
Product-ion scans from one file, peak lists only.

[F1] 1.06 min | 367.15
  Ion m/z INTENSITY
   220.24      1000
   270.45       629
   168.52       529
   103.47       526
   170.98       521
    61.22       508
    63.67       476
    50.21       460
    51.64       448
    76.02       426

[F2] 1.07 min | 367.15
  Ion m/z INTENSITY
   220.24      1000
    57.57       725
   184.76       714
   242.67       700
    66.15       694
    85.81       692
    88.25       680
   112.64       668
    85.66       664
   151.71       663

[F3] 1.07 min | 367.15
  Ion m/z INTENSITY
   216.54      1000
   304.27       323
   193.05       313
   145.83       281
   128.58       259
   152.58       258
    59.06       253
    92.07       248
   236.61       232
   102.61       232

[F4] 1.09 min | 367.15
  Ion m/z INTENSITY
   216.54      1000
   304.28       305
   193.05       299
    67.82       191
   306.50       182
   327.82       181
    81.63       180
   111.67       179
    59.40       178
   249.78       172

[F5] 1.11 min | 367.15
  Ion m/z INTENSITY
   220.23      1000
   220.25       839
   211.99       738
   134.04       724
    72.87       582
    59.92       576
    50.72       573

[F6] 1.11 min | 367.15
  Ion m/z INTENSITY
   220.25      1000
   174.09       661
   188.42       644
   136.04       601
   284.06       577
    61.77       501
    62.20       459

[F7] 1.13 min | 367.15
  Ion m/z INTENSITY
   220.25      1000
   134.04       830
   107.34       529
    50.42       518
   110.86       515

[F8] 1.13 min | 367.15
  Ion m/z INTENSITY
    82.30      1000
    58.86       951
    82.37       880

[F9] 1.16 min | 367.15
  Ion m/z INTENSITY
   167.14      1000
   155.34       992
   192.94       953
    77.89       952
   209.14       875
   254.54       864
   114.72       827
   122.62       815
   167.10       814
   132.98       803

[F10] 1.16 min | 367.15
  Ion m/z INTENSITY
   216.54      1000
   126.65       239
   336.70       231
    50.49       194
   200.99       193
    60.66       184
    80.42       175

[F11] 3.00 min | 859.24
  Ion m/z INTENSITY
   323.09      1000
   136.02       572
   220.23       508
   217.05       505
   123.04       484
   353.10       451
   298.05       428
   268.04       421
   295.10       416
   281.04       407

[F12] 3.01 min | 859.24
  Ion m/z INTENSITY
   353.10      1000
   351.09       881
   352.09       758
   220.24       178
   684.12       148
    61.93       142
   732.99       142
   421.21       141
    77.93       133
   145.27       130
